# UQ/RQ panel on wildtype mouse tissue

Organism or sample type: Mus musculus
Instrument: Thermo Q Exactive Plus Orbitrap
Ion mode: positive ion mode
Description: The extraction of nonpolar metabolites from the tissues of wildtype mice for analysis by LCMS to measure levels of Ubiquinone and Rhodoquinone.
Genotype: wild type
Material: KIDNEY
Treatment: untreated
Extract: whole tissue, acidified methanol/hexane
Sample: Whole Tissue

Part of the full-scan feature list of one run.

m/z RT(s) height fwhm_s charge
693.471 575 1.8e4 2 -
792.579 575 1.7e4 5 -
872.756 575 1.6e4 1 -
690.524 575 1.6e4 4 -
944.719 575 2.0e4 11 -
913.717 576 4.2e4 18 -
941.704 576 3.3e4 8 -
865.674 576 3.2e4 9 1
925.748 576 2.9e4 2 -
729.411 576 2.2e4 4 -
786.606 576 1.8e4 17 -
933.695 576 4.0e4 18 1
945.729 576 2.2e4 14 -
726.456 576 2.0e4 24 -
839.641 576 1.8e4 6 -
632.649 576 1.6e4 4 -
887.704 576 1.7e4 7 -
882.672 576 1.6e4 2 -
884.685 576 2.8e4 16 -
872.740 576 1.6e4 2 -
601.466 577 1.6e4 2 -
905.643 577 1.6e4 1 -
610.632 578 4.9e4 4 -
751.525 578 2.0e4 5 -
810.568 578 1.9e4 2 -
658.510 578 2.3e4 12 -
638.619 578 2.2e4 4 -
899.755 578 1.7e4 2 -
611.621 578 2.2e4 34 -
661.506 578 2.0e4 2 -
934.704 578 1.9e4 4 -
645.508 578 1.8e4 11 -
914.732 578 1.8e4 7 -
772.510 578 1.8e4 3 -
841.683 578 1.7e4 2 -
764.531 578 1.6e4 8 -
768.548 578 1.6e4 5 -
863.639 578 1.5e4 3 -
616.587 578 4.6e4 89 -
732.556 578 2.0e4 5 -
806.577 578 1.6e4 1 -
792.593 578 1.5e4 3 -
938.719 578 1.8e4 2 -
925.740 579 2.0e4 2 -
605.417 579 1.7e4 5 -
656.525 579 1.6e4 10 -
729.406 579 1.5e4 1 -
796.536 579 1.7e4 2 -
645.500 580 1.6e4 2 -
938.731 580 2.1e4 3 -
899.741 580 1.9e4 1 -
729.417 580 1.7e4 1 -
787.606 580 1.6e4 4 -
889.666 580 1.5e4 3 -
879.624 581 1.5e4 3 1
760.586 581 2.1e4 29 -
649.444 581 2.0e4 21 -
730.569 581 1.9e4 2 -
669.429 581 1.7e4 3 -
731.480 581 1.6e4 2 -
924.762 581 2.9e4 2 -
925.746 581 2.5e4 1 -
934.706 581 2.4e4 2 -
631.555 581 2.2e4 4 -
635.469 581 2.2e4 1 -
927.733 581 1.9e4 2 -
630.620 581 1.8e4 5 -
799.579 581 1.7e4 1 -
732.560 581 1.6e4 2 -
839.633 581 1.6e4 1 -
773.554 581 1.6e4 3 -
863.625 581 1.6e4 1 -
729.407 581 1.9e4 1 -
905.634 581 1.6e4 4 -
679.483 582 2.9e4 26 -
701.408 582 3.0e4 7 -
652.424 582 2.9e4 1 -
608.388 582 2.9e4 1 -
716.545 582 2.0e4 1 -
732.556 582 1.9e4 4 1
645.503 582 1.7e4 2 -
669.420 582 1.6e4 1 -
677.475 582 1.6e4 2 -
926.754 582 1.5e4 3 -
610.630 582 4.8e4 1 1
834.608 582 3.6e4 1 -
760.480 582 3.3e4 2 1
809.600 582 2.2e4 2 -
613.347 582 2.0e4 1 -
775.545 582 5.3e4 1 -
638.662 582 3.2e4 1 -
665.439 582 3.0e4 1 -
811.627 582 4.6e4 3 -
810.484 582 4.3e4 3 1
796.559 582 4.0e4 2 -
750.535 582 3.9e4 2 1
866.415 582 3.6e4 1 -
781.556 582 3.6e4 1 -
837.461 582 2.7e4 1 -
898.772 582 2.3e4 1 -
601.518 582 2.2e4 2 -
913.735 582 1.9e4 1 -
642.379 582 1.8e4 1 -
822.597 582 1.7e4 3 -
668.629 582 1.6e4 1 -
837.615 582 1.6e4 1 -
809.460 583 5.4e4 2 -
978.372 583 5.2e4 3 1
929.782 583 4.2e4 1 -
863.471 583 4.1e4 1 -
784.596 583 3.7e4 2 1
724.536 583 3.4e4 1 -
802.459 583 2.6e4 1 -
844.458 583 2.3e4 2 -
704.540 583 2.3e4 1 -
960.338 583 2.3e4 1 -
967.367 583 1.9e4 2 -
628.002 583 1.9e4 1 -
747.529 583 1.8e4 1 -
839.473 583 1.8e4 1 -
679.473 583 1.7e4 1 -
647.505 583 1.7e4 3 -
650.433 583 1.6e4 1 -
734.573 583 1.5e4 2 -
762.504 583 5.2e4 6 -
833.451 583 5.1e4 1 -
970.355 583 5.0e4 3 1
783.569 583 4.8e4 3 -
847.453 583 4.7e4 2 1
900.750 583 3.6e4 2 1
796.412 583 3.4e4 2 -
968.338 583 3.3e4 1 -
801.469 583 3.3e4 3 -
955.784 583 2.8e4 2 -
729.414 583 2.3e4 5 -
797.441 583 1.9e4 3 -
908.519 583 1.6e4 1 -
696.499 583 1.6e4 3 -
994.381 583 1.6e4 1 -
625.390 583 1.5e4 2 -
824.458 583 5.0e4 5 -
800.627 583 4.3e4 1 -
827.465 583 3.5e4 4 -
648.673 583 3.4e4 2 -
969.353 583 3.1e4 2 -
889.525 583 2.8e4 1 -
820.596 583 2.4e4 3 -
862.464 583 2.4e4 2 -
676.688 583 2.3e4 2 -
873.480 583 2.0e4 1 -
977.390 583 1.8e4 3 -
850.489 583 1.7e4 1 -
632.639 583 1.6e4 3 -
604.359 583 5.2e4 4 2
605.868 583 4.0e4 4 -
815.663 583 3.4e4 2 -
974.387 583 3.1e4 2 -
611.721 583 3.0e4 2 -
795.560 583 2.6e4 3 -
680.696 583 2.2e4 2 -
835.473 583 2.2e4 1 -
697.674 583 1.9e4 1 -
666.673 583 1.8e4 1 -
840.664 583 3.2e4 2 -
955.797 583 2.9e4 3 -
756.555 583 2.8e4 1 -
910.506 583 2.3e4 1 -
863.638 583 2.2e4 2 -
902.756 583 2.1e4 2 -
891.537 583 2.0e4 2 -
659.708 583 1.7e4 1 -
606.781 583 1.7e4 1 -
797.595 583 1.6e4 1 -
707.368 583 1.6e4 1 -
632.773 583 4.8e4 1 1
622.751 583 4.0e4 2 -
612.721 583 3.6e4 1 1
657.989 583 2.2e4 2 -
679.697 583 2.1e4 2 -
958.392 583 2.1e4 1 -
699.758 583 2.0e4 1 -
716.678 583 2.0e4 1 -
658.693 583 1.9e4 2 -
649.678 583 1.8e4 2 -
610.729 583 1.8e4 2 -
980.390 583 1.6e4 1 -
631.781 583 4.0e4 2 -
613.364 583 3.4e4 3 2
621.752 583 3.3e4 2 -
975.389 583 3.0e4 1 -
832.606 583 2.2e4 2 -
785.595 583 2.0e4 2 -
649.669 583 1.9e4 1 -
893.476 583 1.8e4 2 -
636.773 583 1.7e4 1 -
899.465 583 1.7e4 2 -
964.383 583 1.6e4 1 -
623.743 584 4.1e4 2 -
688.736 584 2.3e4 1 -
763.513 584 2.2e4 1 -
625.744 584 2.2e4 2 -
797.589 584 2.2e4 2 -
630.786 584 2.1e4 1 -
663.337 584 2.1e4 5 -
620.767 584 2.0e4 2 -
841.658 584 1.7e4 3 -
614.369 584 4.1e4 4 -
690.731 584 2.7e4 2 -
619.313 584 2.0e4 3 -
730.406 584 1.9e4 3 -
706.401 584 1.7e4 1 -
662.718 584 1.6e4 2 -
976.407 584 1.6e4 1 -
890.531 584 2.6e4 2 -
756.573 584 2.3e4 1 -
781.546 584 2.6e4 1 -
919.723 584 1.7e4 2 -
605.358 584 5.6e4 4 1
872.483 584 2.5e4 2 -
917.464 584 2.5e4 1 -
785.608 584 1.6e4 1 -
617.793 584 1.6e4 2 -
795.410 584 3.8e4 2 -
827.485 584 3.7e4 1 -
866.424 584 3.5e4 1 -
684.894 584 2.9e4 4 -
969.374 584 1.9e4 1 -
685.395 585 4.2e4 4 1
833.450 585 3.4e4 1 -
603.869 585 2.3e4 3 -
607.866 585 1.9e4 4 -
951.388 585 1.6e4 1 -
794.564 585 4.4e4 2 -
697.901 585 4.1e4 3 2
762.629 585 3.8e4 3 -
796.432 585 2.8e4 2 -
902.775 585 2.6e4 2 -
875.462 585 1.9e4 1 -
850.492 585 1.7e4 1 -
871.466 585 3.8e4 3 1
864.463 585 3.5e4 1 -
832.453 585 3.1e4 2 -
881.494 585 1.9e4 1 -
706.904 585 1.7e4 4 -
841.449 585 1.7e4 2 -
855.465 585 1.7e4 1 -
846.449 585 4.0e4 3 -
870.453 585 3.6e4 4 -
871.457 585 3.3e4 3 -
600.357 585 3.0e4 4 2
849.464 585 2.6e4 1 -
614.881 585 2.5e4 2 -
853.486 585 2.2e4 3 -
699.905 585 1.9e4 1 -
868.449 585 4.9e4 8 -
746.526 585 4.8e4 3 -
861.442 585 4.0e4 4 1
613.869 585 3.5e4 2 -
607.367 585 3.2e4 4 1
707.910 585 1.8e4 3 -
866.435 585 4.7e4 3 -
801.624 585 2.7e4 2 -
899.469 585 2.7e4 8 -
606.870 585 2.5e4 4 -
697.399 585 2.4e4 2 -
614.869 585 2.3e4 2 2
832.442 585 2.3e4 1 -
891.456 585 2.0e4 2 -
869.454 585 5.3e4 5 -
784.580 585 4.0e4 2 -
848.464 585 3.8e4 5 -
718.537 585 3.1e4 8 1
840.643 585 2.1e4 4 -
706.406 585 2.1e4 3 -
880.490 585 2.0e4 2 -
805.456 585 1.7e4 2 -
843.458 585 1.6e4 8 -
855.987 585 1.5e4 1 -
893.459 586 5.2e4 4 -
954.788 586 4.8e4 7 1
698.904 586 4.3e4 4 2
863.464 586 3.7e4 2 -
892.453 586 3.5e4 3 -
873.462 586 2.9e4 2 -
908.498 586 2.7e4 2 -
902.758 586 2.7e4 4 1
835.601 586 2.5e4 4 -
927.523 586 2.5e4 2 -
920.488 586 2.3e4 4 -
631.513 586 2.3e4 5 1
850.474 586 2.3e4 1 -
707.401 586 2.2e4 1 1
696.508 586 2.0e4 1 -
872.711 586 1.9e4 2 -
901.473 586 1.6e4 2 -
746.507 586 5.0e4 1 -
862.638 586 4.3e4 4 -
795.577 586 2.4e4 2 -
832.586 586 2.4e4 6 -
948.523 586 2.0e4 3 -
732.552 586 1.9e4 3 -
852.472 586 2.8e4 1 1
895.463 586 2.8e4 2 -
779.425 586 2.3e4 3 -
612.866 586 2.1e4 5 -
886.758 586 1.9e4 4 -
919.491 586 1.9e4 5 -
684.395 586 1.8e4 3 -
804.566 586 1.8e4 3 -
856.440 586 1.7e4 1 -
763.615 586 1.6e4 4 -
926.527 586 3.3e4 3 1
734.573 586 2.8e4 9 -
919.480 586 2.2e4 2 -
802.480 586 2.1e4 3 -
606.555 586 2.0e4 11 -
673.483 586 1.9e4 7 -
907.494 586 1.9e4 3 -
799.543 586 1.7e4 8 -
882.483 586 1.7e4 1 -
794.573 586 5.7e4 5 -
810.505 586 5.1e4 1 -
796.589 586 4.7e4 7 -
834.596 586 4.6e4 5 -
947.500 586 4.5e4 3 -
759.435 586 1.9e4 3 -
785.497 586 3.4e4 8 -
604.365 586 3.1e4 2 -
747.504 586 2.9e4 8 -
763.495 586 2.8e4 4 -
725.518 586 2.6e4 5 1
850.491 586 2.3e4 2 -
619.310 586 2.3e4 2 -
697.506 586 2.0e4 1 -
968.484 586 1.7e4 2 -
678.225 586 1.5e4 3 -
881.504 586 2.7e4 3 -
874.483 586 2.5e4 4 1
802.470 586 2.4e4 11 -
912.560 586 2.1e4 1 -
916.446 587 3.4e4 4 -
801.675 587 2.9e4 7 -
921.492 587 2.1e4 2 -
833.458 587 1.8e4 1 -
820.584 587 1.8e4 3 -
884.556 587 3.5e4 13 -
846.460 587 3.2e4 3 -
917.464 587 2.9e4 2 -
863.624 587 2.1e4 3 -
908.493 587 1.9e4 2 -
880.473 587 1.7e4 1 -
759.576 587 5.4e4 9 -
746.523 587 5.0e4 6 -
940.465 587 3.9e4 3 -
811.505 587 3.4e4 2 -
939.469 587 3.0e4 1 -
875.488 587 1.9e4 1 -
763.607 587 1.5e4 1 -
704.555 587 3.6e4 4 -
915.445 587 2.4e4 3 -
900.747 587 2.1e4 3 -
795.554 587 2.0e4 2 -
871.451 587 1.9e4 2 -
756.559 587 3.4e4 7 -
848.471 587 3.2e4 4 -
830.590 587 2.3e4 2 -
797.600 587 2.0e4 2 -
654.553 587 1.5e4 5 -
840.565 588 2.9e4 3 -
886.543 588 2.7e4 9 -
844.450 588 2.6e4 2 -
862.647 588 2.9e4 2 -
701.561 588 4.9e4 15 -
906.604 588 3.5e4 2 -
725.524 588 2.9e4 8 -
878.522 588 1.8e4 1 -
849.471 588 1.7e4 2 -
883.549 588 5.4e4 11 -
866.449 588 3.9e4 7 -
809.501 588 3.3e4 3 -
653.546 588 2.8e4 13 -
605.549 588 5.2e4 12 -
602.522 588 3.0e4 13 -
798.542 588 2.8e4 9 -
913.452 588 2.2e4 2 -
842.448 588 2.6e4 7 -
938.458 588 1.8e4 2 -
652.536 588 4.3e4 14 -
939.479 589 3.3e4 7 1
860.441 589 3.0e4 8 -
828.566 589 2.2e4 2 -
849.476 589 1.6e4 3 -
862.418 589 5.0e4 5 1
822.452 589 1.9e4 2 -
844.462 589 1.8e4 1 -
864.441 589 4.5e4 11 -
815.558 589 2.4e4 7 -
797.585 589 1.7e4 11 -
898.470 589 2.6e4 10 -
845.462 589 1.6e4 2 -
